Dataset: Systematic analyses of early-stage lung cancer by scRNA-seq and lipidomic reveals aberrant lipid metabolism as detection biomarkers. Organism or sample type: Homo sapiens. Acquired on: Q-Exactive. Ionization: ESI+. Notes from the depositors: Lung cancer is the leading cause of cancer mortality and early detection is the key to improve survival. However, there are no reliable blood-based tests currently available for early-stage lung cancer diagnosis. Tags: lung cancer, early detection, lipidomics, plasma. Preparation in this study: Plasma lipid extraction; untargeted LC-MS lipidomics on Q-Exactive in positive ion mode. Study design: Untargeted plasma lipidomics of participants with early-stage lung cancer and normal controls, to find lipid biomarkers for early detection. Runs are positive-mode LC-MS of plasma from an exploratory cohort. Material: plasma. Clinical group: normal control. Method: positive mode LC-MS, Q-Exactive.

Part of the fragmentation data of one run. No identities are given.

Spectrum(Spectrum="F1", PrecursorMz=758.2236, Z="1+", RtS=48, mass=[73.048,91.058,91.932,149.045,167.055,225.043,239.095,281.051,285.011,299.062,300.063,344.977,355.070,359.029,429.088,503.110,582.686], h=[50.6,81.2,7.8,14.7,54.7,15.3,35.2,10.2,8.0,100.0,13.7,14.3,11.6,32.4,14.3,27.1,8.3])

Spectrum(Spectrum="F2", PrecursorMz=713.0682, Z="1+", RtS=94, mass=[71.038,86.061,88.064,90.061,91.932,105.091,119.833,177.044,179.041,181.038,283.051,285.047,287.045,336.055,338.050,340.048,342.046,391.055,393.055,395.049,446.061,527.313], h=[21.5,27.7,25.3,5.5,19.0,4.9,4.7,98.6,100.0,24.8,44.5,85.0,46.6,18.9,61.0,58.1,7.8,8.6,6.7,5.8,7.3,6.0])

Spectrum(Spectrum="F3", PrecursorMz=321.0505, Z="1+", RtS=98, mass=[71.050,83.050,113.000,127.016,165.031,179.047,195.042,196.045,321.050], h=[4.0,43.7,20.4,23.2,19.4,3.8,100.0,5.5,39.5])

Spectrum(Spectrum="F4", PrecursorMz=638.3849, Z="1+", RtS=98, mass=[70.933,73.066,77.006,89.060,95.017,117.091,119.017,121.032,134.058,145.068,147.047,148.049,165.058,189.094,191.074,235.100,279.126,553.338,585.331,586.333,638.389], h=[4.2,1.9,17.5,4.0,45.1,1.6,2.1,5.1,1.7,11.4,50.3,2.1,4.4,3.9,12.4,6.0,2.1,2.9,9.0,2.4,100.0])

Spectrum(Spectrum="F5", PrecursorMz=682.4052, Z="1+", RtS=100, mass=[73.066,77.006,87.045,89.060,95.017,119.016,121.032,145.068,147.047,148.049,165.058,189.095,191.074,235.100,279.126,323.153,629.357,630.359,682.405], h=[4.9,37.1,4.7,10.2,94.7,3.8,11.6,18.3,100.0,3.8,6.6,8.3,25.8,11.2,5.1,3.9,14.8,4.0,11.4])

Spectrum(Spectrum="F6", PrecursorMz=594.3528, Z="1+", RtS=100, mass=[73.065,77.006,89.060,95.017,121.032,145.068,147.047,148.050,165.058,189.094,191.074,235.100,279.126,541.305,542.306,594.353], h=[3.5,38.1,8.0,89.3,10.4,24.3,100.0,4.7,8.5,9.2,27.1,11.2,3.8,22.1,5.1,9.0])

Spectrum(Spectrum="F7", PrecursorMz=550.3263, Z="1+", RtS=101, mass=[73.066,77.006,87.045,89.060,95.017,96.016,121.032,145.068,147.047,148.050,165.058,189.095,191.074,235.100,279.127,497.279,498.283,550.322], h=[3.4,37.4,3.1,7.0,88.7,3.1,9.3,23.3,100.0,4.3,8.6,8.9,25.2,11.0,3.3,25.8,7.1,23.2])

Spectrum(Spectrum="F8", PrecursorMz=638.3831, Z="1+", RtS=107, mass=[70.933,77.006,87.045,89.060,95.017,117.091,121.032,133.086,134.058,145.068,147.047,148.049,165.058,189.095,191.074,235.100,279.127,543.285,553.338,585.331,586.333,638.389], h=[4.6,15.8,1.8,4.2,34.7,1.4,3.6,1.6,1.7,8.1,39.4,1.9,3.1,3.7,10.9,5.3,1.5,1.5,3.0,9.0,1.9,100.0])

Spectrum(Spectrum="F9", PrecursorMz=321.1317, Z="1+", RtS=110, mass=[55.055,59.061,71.050,83.050,88.113,91.932,113.000,127.016,128.071,165.031,187.058,195.042,196.046,203.081,249.087,321.131], h=[0.9,0.9,0.8,8.6,0.7,0.8,3.6,6.8,1.2,3.5,0.8,18.0,1.0,0.9,0.8,100.0])

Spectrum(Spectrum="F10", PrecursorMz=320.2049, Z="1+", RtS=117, mass=[59.061,127.016,195.042,279.040,292.173,304.173,305.180,320.205], h=[1.1,0.9,0.5,0.5,1.7,1.4,2.5,100.0])

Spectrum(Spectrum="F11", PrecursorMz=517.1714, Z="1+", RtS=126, mass=[60.082,102.128,103.131,517.174], h=[5.8,100.0,9.1,80.9])

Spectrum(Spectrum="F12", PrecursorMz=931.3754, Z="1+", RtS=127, mass=[437.194,517.174,518.177], h=[12.0,100.0,15.5])

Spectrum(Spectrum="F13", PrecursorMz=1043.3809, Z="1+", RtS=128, mass=[127.016,517.174,518.177,549.200,550.203], h=[5.0,100.0,14.0,75.9,10.9])

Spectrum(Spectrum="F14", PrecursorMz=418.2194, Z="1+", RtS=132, mass=[119.086,120.089,121.093,135.081,189.032,245.094], h=[100.0,70.0,18.0,3.2,4.9,4.6])

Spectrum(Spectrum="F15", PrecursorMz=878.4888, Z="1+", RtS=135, mass=[91.932,384.309,385.312,517.176], h=[6.4,100.0,14.6,10.4])

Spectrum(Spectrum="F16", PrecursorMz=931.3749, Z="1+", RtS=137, mass=[437.194,438.196,517.174,518.177], h=[19.4,3.7,100.0,13.9])

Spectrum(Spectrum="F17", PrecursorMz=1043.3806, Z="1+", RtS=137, mass=[86.061,123.905,127.016,282.975,383.409,517.174,518.178,549.200,550.200,652.654,1001.680,1039.158,1039.399], h=[13.7,3.1,3.2,3.3,3.9,100.0,15.3,88.4,16.5,4.2,4.1,6.4,6.6])

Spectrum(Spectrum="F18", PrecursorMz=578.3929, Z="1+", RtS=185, mass=[59.061,86.097,125.000,184.074,520.341,521.345], h=[4.1,13.2,6.9,100.0,22.0,5.3])

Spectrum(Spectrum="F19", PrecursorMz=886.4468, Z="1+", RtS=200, mass=[89.060,91.932,95.016,133.086,147.048,225.044,281.051,283.031,299.062,300.062,886.441], h=[27.6,3.2,4.6,15.6,13.2,3.1,14.9,11.2,100.0,13.5,10.6])

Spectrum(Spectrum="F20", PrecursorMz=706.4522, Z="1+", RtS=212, mass=[57.071,59.061,91.928,203.107,259.169,260.172], h=[3.4,5.8,6.1,12.7,100.0,10.7])

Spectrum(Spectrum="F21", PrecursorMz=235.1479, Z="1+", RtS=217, mass=[91.932,103.076,118.123,159.066,194.154,220.125,221.129,235.149], h=[6.2,3.1,15.0,24.9,15.1,100.0,12.3,79.7])

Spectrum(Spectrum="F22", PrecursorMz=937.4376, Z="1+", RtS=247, mass=[91.930,300.147,301.141,302.145,326.357,659.289,660.291], h=[9.9,3.4,98.2,10.7,3.0,100.0,23.1])

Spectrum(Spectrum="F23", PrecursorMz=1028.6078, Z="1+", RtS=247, mass=[104.107,127.874,147.047,184.074,248.824,262.178,263.183,273.136,279.834,322.172,392.314,393.313,421.405,453.719,659.287,678.226], h=[6.4,4.9,8.1,9.2,4.7,95.5,8.3,5.1,5.3,5.5,100.0,10.6,6.2,5.5,21.4,6.4])

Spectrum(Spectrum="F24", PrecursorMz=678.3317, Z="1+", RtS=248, mass=[57.071,83.050,91.055,141.070,147.117,159.081,163.016,175.015,227.047,239.047,337.024,338.027,393.086,469.118,525.181,526.183,581.243,582.247,637.306,638.309], h=[16.7,27.3,4.3,4.1,26.0,3.3,3.6,4.2,4.0,8.9,56.2,3.8,26.9,12.2,44.5,7.2,69.5,14.1,100.0,26.4])

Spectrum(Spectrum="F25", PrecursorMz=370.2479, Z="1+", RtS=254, mass=[111.045,129.055,334.272,335.275,370.249], h=[3.0,4.4,100.0,17.1,27.1])

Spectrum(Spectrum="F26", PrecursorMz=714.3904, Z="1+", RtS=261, mass=[57.071,59.061,83.050,91.931,147.117,175.016,181.026,189.031,227.047,241.062,245.094,283.109,313.120,369.183,370.186,557.208,558.211,613.270,614.276,669.332,670.335,714.391], h=[6.8,5.0,47.6,5.6,9.0,6.1,78.9,19.5,15.4,4.3,7.3,9.0,35.0,55.4,7.0,22.8,5.6,25.9,5.7,100.0,24.0,29.1])

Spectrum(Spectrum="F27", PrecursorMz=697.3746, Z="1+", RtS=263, mass=[59.061,91.932,97.853,106.929,124.837,219.909,224.199,229.127,581.239,620.971,637.295,697.375], h=[100.0,26.4,4.1,4.4,4.6,4.8,5.0,4.6,9.0,5.0,5.6,20.8])

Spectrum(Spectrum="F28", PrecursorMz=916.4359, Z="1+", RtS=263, mass=[73.048,77.006,89.060,91.058,91.931,95.017,133.086,147.047,177.112,184.073,195.050,268.978,285.010,286.010,355.026,355.070,356.070,373.082,585.332,899.417,916.440], h=[30.6,4.2,36.3,49.0,7.4,14.6,21.2,24.1,4.1,4.3,3.7,10.1,62.7,8.5,3.7,100.0,20.2,7.5,3.9,3.1,15.8])

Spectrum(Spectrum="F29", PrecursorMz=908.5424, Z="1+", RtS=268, mass=[77.006,87.045,89.060,91.058,91.930,95.016,133.086,145.069,147.047,184.074,191.073,203.107,219.101,259.169,260.172,385.071,433.348], h=[6.4,4.5,28.2,5.6,27.0,42.2,11.7,5.4,39.5,21.1,6.8,22.3,9.9,100.0,21.6,6.4,6.0])

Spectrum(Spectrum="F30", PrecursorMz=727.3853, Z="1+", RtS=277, mass=[59.061,147.047,727.383], h=[100.0,3.6,19.4])
